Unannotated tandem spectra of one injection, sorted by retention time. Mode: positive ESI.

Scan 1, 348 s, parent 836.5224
651.5337:100 695.5031:26

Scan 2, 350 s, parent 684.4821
119.0858:16 399.2984:4 399.3123:4 529.3500:4 533.3958:6 543.4678:5 643.2888:8 667.4640:100 684.4922:71

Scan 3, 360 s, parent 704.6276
86.0973:4 124.9994:9 184.0724:100 184.9609:6 185.0747:44 686.5668:22 702.3339:9

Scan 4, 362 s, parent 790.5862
369.3520:5 603.5344:26 604.5381:36 605.5399:100 649.5103:10

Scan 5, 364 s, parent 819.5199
184.0731:37 339.2890:5 457.2021:8 603.5312:100 604.5418:7 621.5955:5 627.5300:56 628.5383:9 630.5567:8 634.5853:7 639.6038:7 657.6288:6 739.4547:14 763.4539:37

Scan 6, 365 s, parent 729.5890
125.0005:2 146.9820:2 184.0733:49 524.4744:4 545.4524:2 546.4571:9 669.4441:2 670.4500:15 711.5780:5 727.2571:3 729.5822:100

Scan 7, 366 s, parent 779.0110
184.0741:37 591.5405:27 592.5333:20 593.5347:100 595.4664:42 596.4818:19 603.5446:18 623.5046:17 706.5297:26 706.5629:18 719.4565:49 720.4803:26 763.4678:20 779.0169:87

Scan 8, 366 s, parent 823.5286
184.0724:34 185.0774:4 390.2979:15 624.5419:16 638.5641:5 682.5062:4 706.5370:100 707.5098:8 707.5732:4 708.5583:8 764.5236:7 765.4897:4 765.5236:7 765.5511:12

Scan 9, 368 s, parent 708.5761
184.0729:100 185.0758:41 186.0771:19 579.5252:4 706.2855:5

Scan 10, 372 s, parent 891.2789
59.0626:3 613.5531:40 614.5565:78 705.5792:46 706.5852:100 806.5720:3 833.5869:9 873.5809:10 874.5874:43 891.2746:65

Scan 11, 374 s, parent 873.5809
184.0730:9 613.5558:100 688.6355:8 873.5901:41

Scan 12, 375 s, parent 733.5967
124.9997:7 184.0727:100 185.0751:47 731.2164:14

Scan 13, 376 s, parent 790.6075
184.0735:15 603.5353:3 604.5359:6 605.5427:31 649.5208:26 732.5550:100

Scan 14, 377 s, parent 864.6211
184.0728:9 679.5653:26 806.5702:100

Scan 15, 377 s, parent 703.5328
184.0727:100 523.5291:3 541.5406:4 577.5190:57 685.5656:4

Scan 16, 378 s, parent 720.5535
184.0727:24 185.0758:4 186.0772:3 577.5182:69 703.5250:5 720.5630:100

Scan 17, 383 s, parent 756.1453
125.0038:5 184.0730:100 576.5317:6 696.4489:5 738.5759:5

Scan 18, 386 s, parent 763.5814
184.0723:100 185.0748:20 186.0770:11 577.5111:8 578.5205:55 606.5558:6 622.4944:26 622.5486:7 623.4985:4 720.4678:9 761.1357:5

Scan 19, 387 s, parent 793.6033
605.5490:5 606.5531:38 607.5547:31 608.5594:100 650.5239:4 651.5252:5 652.5278:26

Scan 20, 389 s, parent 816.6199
184.0724:9 631.5654:100 675.5346:48 758.5698:71

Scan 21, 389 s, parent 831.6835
146.9824:1 184.0726:20 626.5179:2 633.6364:1 647.4996:2 648.5045:21 668.6489:1 669.6485:2 758.5669:3 771.4954:3 772.4973:22 831.6929:100

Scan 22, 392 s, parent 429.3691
149.0939:4 163.1107:3 165.0894:16 175.1073:1 177.0917:4 201.1188:1 205.1264:3 205.1611:1 215.1390:1 219.1434:1 233.1498:1 289.2099:2 383.3354:2 429.3740:100

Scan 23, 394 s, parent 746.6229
124.9997:5 184.0730:100 285.2427:11 311.2581:18 313.2740:21 339.2898:13 548.5312:5 549.4874:56 566.5443:7 567.4985:20 584.5598:6 605.5397:8 728.5940:21 744.1878:9

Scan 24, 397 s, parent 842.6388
184.0723:10 657.5760:65 784.5811:100

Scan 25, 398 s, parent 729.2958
184.0704:25 264.2588:20 264.2724:44 265.2704:28 531.5352:30 548.5375:76 548.5651:15 549.5253:41 549.5454:52 566.5499:59 567.5534:14 567.5787:21 710.5962:70 711.6005:100

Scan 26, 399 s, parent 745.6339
184.0723:3 264.2681:10 265.2721:8 535.5266:5 546.5247:6 547.5291:27 549.5439:3 564.5375:7 565.5402:33 583.5531:4 604.5314:3 727.5924:100

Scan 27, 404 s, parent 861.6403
184.0715:47 185.0747:5 385.2711:5 676.5952:4 760.5771:100 761.5933:22 774.5411:12

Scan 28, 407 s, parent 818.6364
184.0724:15 677.5485:15 760.5815:100

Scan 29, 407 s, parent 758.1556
125.0002:3 184.0728:100 185.0757:4 740.6200:4

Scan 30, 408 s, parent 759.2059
124.9987:3 184.0737:100 185.0739:9 578.5395:4 697.4838:3 734.5536:4 734.5921:4 735.5656:7 740.6153:4 756.5441:8 757.5241:3

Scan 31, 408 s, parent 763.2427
124.9996:4 184.0732:100 185.0766:34 186.0774:18

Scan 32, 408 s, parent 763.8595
184.0733:100 185.0762:49 186.0777:37 187.0808:5 761.1595:7

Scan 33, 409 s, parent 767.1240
95.0839:5 184.0754:44 186.0741:19 504.3594:7 504.3832:11 577.5107:15 625.5186:100 626.5035:41 626.5193:25 626.5709:31 760.6024:17 761.5728:13

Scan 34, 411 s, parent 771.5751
184.0726:52 185.0762:6 262.2512:7 573.5455:22 590.5489:5 591.5540:31 599.5035:6 628.5351:8 629.5398:6 630.5441:35 723.4980:7 753.6027:100 760.5794:85 761.5897:5

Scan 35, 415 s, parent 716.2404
339.2981:32 340.2920:22 391.2989:18 466.3106:20 575.5058:100 575.5344:28 577.5406:11 699.5123:6

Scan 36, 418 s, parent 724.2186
93.0710:7 161.1292:7 285.2453:9 337.2630:28 339.2839:8 339.3177:27 361.2621:19 361.2775:59 364.2625:58 583.5045:100 706.5004:19

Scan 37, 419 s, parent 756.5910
184.0728:12 262.2523:6 263.2562:6 264.2598:2 558.5529:4 574.5549:1 575.5583:5 576.5601:14 594.5751:4 615.5368:7 737.6033:2 738.6124:49 756.5909:100

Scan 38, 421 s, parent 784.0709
124.9984:3 184.0740:100 185.0750:4 264.2765:4 600.5024:4 602.5973:8 603.6040:4 724.4950:14 765.6274:21 765.6642:8 766.6218:16 782.1520:6

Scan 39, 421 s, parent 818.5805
184.0735:6 633.5826:100 677.5490:27 760.5869:38 818.5884:79

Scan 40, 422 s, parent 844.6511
184.0733:4 659.5971:100 786.6011:35

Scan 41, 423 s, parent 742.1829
264.2672:20 278.2842:6 282.2745:5 544.5538:7 546.5652:4 550.5409:4 550.5604:12 562.5444:14 562.5594:24 562.5911:5 580.5687:7 601.5017:4 627.5391:14 724.6077:100

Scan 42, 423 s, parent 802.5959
387.2867:7 388.2605:32 389.3040:7 390.2767:44 413.3051:100 415.3205:64 416.2889:7 536.3177:10 538.3274:5 603.5347:8 622.6196:9 640.6229:10 661.5466:85 744.5661:12

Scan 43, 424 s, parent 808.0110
184.0725:5 262.2518:17 263.2540:10 609.5797:13 626.5832:6 627.5867:43 645.5958:7 749.5117:4 749.5964:5 789.6432:100

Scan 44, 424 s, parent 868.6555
184.0731:8 683.5957:84 810.5973:100

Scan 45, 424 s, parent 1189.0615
289.1501:6 937.1034:7 1050.1906:7 1087.3340:8 1120.3568:37 1120.6959:8 1123.7136:6 1139.3665:6 1173.2581:10 1177.7102:7 1183.3824:100 1183.7126:22 1184.0533:6 1189.0603:8

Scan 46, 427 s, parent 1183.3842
289.1501:6 887.5844:4 937.1096:7 993.6547:6 1050.1881:7 1087.3407:7 1120.3611:38 1120.6962:8 1123.7299:7 1139.3727:5 1173.2616:11 1177.3794:4 1177.7111:11 1183.3833:100

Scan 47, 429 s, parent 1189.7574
289.1478:5 937.6165:3 1088.0089:7 1120.6785:4 1121.0333:30 1140.0265:5 1178.3751:8 1183.7218:5 1183.7518:3 1184.0540:100 1184.3790:13 1189.7501:7

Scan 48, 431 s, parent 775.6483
124.9996:4 184.0729:100 185.0759:33 313.2737:31 314.2779:25 339.2896:28 340.2931:29 577.5192:21 578.5217:86 595.5350:10 596.5312:33 757.6278:19 758.5892:4 773.1254:12

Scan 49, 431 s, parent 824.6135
184.0734:8 262.0487:1 264.2676:1 626.5842:2 627.6071:1 644.5980:14 662.6058:18 789.6427:3 806.6517:7 806.6861:1 807.6218:1 807.6561:2 824.6202:100

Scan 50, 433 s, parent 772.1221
184.0732:11 264.2677:11 562.5533:4 574.5548:29 592.5652:36 610.5778:6 754.6196:100

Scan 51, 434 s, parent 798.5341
184.0719:5 264.2689:12 588.5709:6 600.5701:31 602.5856:3 618.5814:36 636.5909:6 755.5000:8 780.6354:100

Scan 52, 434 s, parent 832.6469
184.0722:12 652.6044:5 774.6005:100 814.6592:9

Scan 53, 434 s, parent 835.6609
184.0720:20 185.0772:1 748.6222:1 776.5280:2 776.5720:1 776.6159:1 777.5560:3 777.5903:3 777.6152:1 817.6564:1 817.6876:1 835.6589:100

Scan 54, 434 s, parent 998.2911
281.0507:6 341.0178:6 355.0724:17 371.0984:23 429.0893:13 445.1215:4 445.1378:6 503.0974:5 519.1498:4 635.5393:3 963.2126:6 963.2595:10 963.2853:5 998.2842:100

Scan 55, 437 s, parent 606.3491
215.1426:15 223.0503:40 224.0542:19 241.0618:13 271.2050:32 272.2083:39 279.1138:100 280.1180:82 297.1251:14 335.1772:62 336.1806:79 343.0843:15 494.1920:17 550.2538:31

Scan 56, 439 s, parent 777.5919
184.0724:5 385.2732:87 386.2767:100 392.2892:61 393.2952:40 508.2827:6 509.2871:8 635.5392:3 636.5443:45 759.5469:7 775.0891:4

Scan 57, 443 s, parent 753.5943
203.1785:6 294.3135:4 307.3000:4 308.3020:4 361.2730:94 362.2770:100 392.2924:73 393.2953:62 484.2807:8 485.2835:11 611.5369:6 612.5428:71 735.5508:12 751.1562:4

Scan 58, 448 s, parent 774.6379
184.0733:34 339.2885:3 576.5723:5 594.5803:64 605.5458:7 612.5917:100 633.5686:18

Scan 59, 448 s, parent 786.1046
184.0728:100 264.2673:4 588.5695:12 606.5822:14 767.6465:6 768.6314:56

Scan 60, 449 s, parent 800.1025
184.0730:47 262.2524:8 601.5743:18 602.5795:8 618.5798:7 619.5846:26 620.5958:53 638.6061:100 658.5773:13 781.6354:55 782.6432:22 788.6144:32 789.6115:26 800.0925:7

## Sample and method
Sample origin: Mus musculus
Study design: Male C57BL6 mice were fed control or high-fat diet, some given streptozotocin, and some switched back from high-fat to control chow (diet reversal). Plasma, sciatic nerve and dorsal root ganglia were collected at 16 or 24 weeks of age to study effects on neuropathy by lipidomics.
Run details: time: 16 weeks of age; treatment: high-fat diet; strain: C57BL/6; material: sciatic nerve
Project: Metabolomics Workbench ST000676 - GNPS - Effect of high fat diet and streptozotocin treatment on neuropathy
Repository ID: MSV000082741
